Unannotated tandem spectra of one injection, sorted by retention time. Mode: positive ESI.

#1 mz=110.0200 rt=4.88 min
(87.0041 100); (77.9990 15); (96.0091 8); (67.0547 6); (105.0034 6); (72.9374 5); (88.0043 4); (81.0702 3)

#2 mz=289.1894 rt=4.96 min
(90.9766 100); (289.1885 67); (220.9349 23); (164.1046 9); (167.9935 8); (74.0083 6); (61.0652 5); (155.8431 5); (56.9587 5)

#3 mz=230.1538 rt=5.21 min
(148.0756 100); (230.1558 84); (196.0932 63); (216.0933 25); (187.0877 24); (215.0852 6); (149.0791 5); (83.0857 5); (55.0547 5); (84.9597 4); (56.9653 4); (169.0779 3)

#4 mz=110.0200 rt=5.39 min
(87.0041 100); (77.9990 13); (96.0093 11); (88.0042 5); (67.0547 4); (72.9374 4)

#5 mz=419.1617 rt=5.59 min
(419.1620 100); (401.1497 20); (402.1536 5); (85.0436 3); (138.1655 3); (364.3931 3); (231.2878 2); (244.0802 2); (59.0368 2)

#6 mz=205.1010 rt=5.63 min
(205.1010 100); (113.9637 55); (131.9739 26); (203.0857 8); (154.9899 7); (84.9600 4)

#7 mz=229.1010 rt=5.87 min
(229.1012 100); (120.0066 3); (146.0617 3)

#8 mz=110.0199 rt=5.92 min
(87.0041 100); (77.9989 13); (96.0092 8); (88.0043 5); (72.9374 4); (67.0546 4)

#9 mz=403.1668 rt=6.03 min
(403.1700 100); (385.1555 21); (91.8689 5)

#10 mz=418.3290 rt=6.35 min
(418.3286 100); (91.8672 5); (131.0770 5); (93.1245 4)

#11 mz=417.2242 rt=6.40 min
(417.2256 100); (253.1408 25); (194.0438 8); (260.7545 7); (91.8655 5); (99.0954 5); (236.7986 5); (71.8918 5); (71.8756 5)

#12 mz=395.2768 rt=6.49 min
(395.2772 100); (100.1122 10); (163.9836 7); (279.0419 6); (385.0592 6); (147.0815 5)

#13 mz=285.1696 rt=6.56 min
(171.0139 100); (237.0972 23); (153.0033 22); (155.0191 17); (221.1025 6); (172.0136 6); (219.0869 4)

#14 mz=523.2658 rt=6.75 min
(523.2661 100); (170.9175 6); (333.0895 6); (68.9057 5)

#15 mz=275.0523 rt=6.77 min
(275.0526 100); (247.0571 8); (105.0334 8); (91.8688 8); (91.8637 5); (93.1178 5); (69.9954 4); (206.9955 4)

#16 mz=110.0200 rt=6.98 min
(87.0041 100); (77.9990 15); (88.0042 9); (96.0092 8); (97.0095 4); (67.0548 4); (81.0701 4); (72.9375 3)

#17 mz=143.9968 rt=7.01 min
(79.0181 100); (88.0232 46); (121.9662 30); (122.0192 29); (70.0129 23); (84.9598 21); (56.9652 7); (102.9702 5); (128.0616 4); (62.9294 4); (120.9649 3)

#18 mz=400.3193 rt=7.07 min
(400.3192 100); (191.1415 14); (257.2258 14); (369.1245 10); (163.1485 10); (102.1084 7); (360.0001 7); (69.8779 6); (83.0856 6)

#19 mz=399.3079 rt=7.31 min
(399.3078 100); (64.9779 13); (194.9351 10); (262.9219 8); (393.0419 7); (166.1285 6); (240.7363 6); (271.9811 6); (71.0855 5)

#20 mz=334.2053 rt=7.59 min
(311.1893 100); (293.1786 45); (329.2007 12); (312.1917 11); (56.9652 6); (91.8673 5); (294.2439 4); (270.1271 4); (129.0423 4); (83.9157 4)

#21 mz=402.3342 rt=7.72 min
(402.3341 100); (119.0856 11)

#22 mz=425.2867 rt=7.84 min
(425.2875 100); (397.2252 18); (123.0413 7); (90.9766 6); (216.2039 5); (87.0700 5); (114.9079 5); (54.9769 4)

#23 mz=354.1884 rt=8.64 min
(354.1888 100); (71.0859 17); (228.0479 15); (57.0703 8); (85.1013 7); (61.0108 6); (91.8681 6); (93.0371 5); (95.0159 5); (343.9757 5); (82.9452 4)

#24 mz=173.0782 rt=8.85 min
(173.0787 100); (131.0854 10); (115.0276 8); (61.9237 6); (51.9515 6)

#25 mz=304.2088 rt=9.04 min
(304.2098 100); (91.8656 8)

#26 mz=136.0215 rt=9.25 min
(136.0217 100); (109.0760 15); (107.0858 9); (95.0859 7); (108.0557 6); (92.8764 6); (52.0717 4)

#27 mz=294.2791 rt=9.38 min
(294.2792 100); (237.1102 14); (123.0414 9); (195.0986 6); (115.8788 4); (179.0665 4); (171.1310 4); (88.9465 3); (77.9073 3)

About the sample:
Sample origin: Marinobacter
Acquired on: Q Exactive
Preparation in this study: C18 reversed-phase UHPLC on a Thermo Q Exactive, positive polarity data-dependent MS/MS.
Data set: Bacterial inhibitory zone exp 20190118
Tags: bacteria
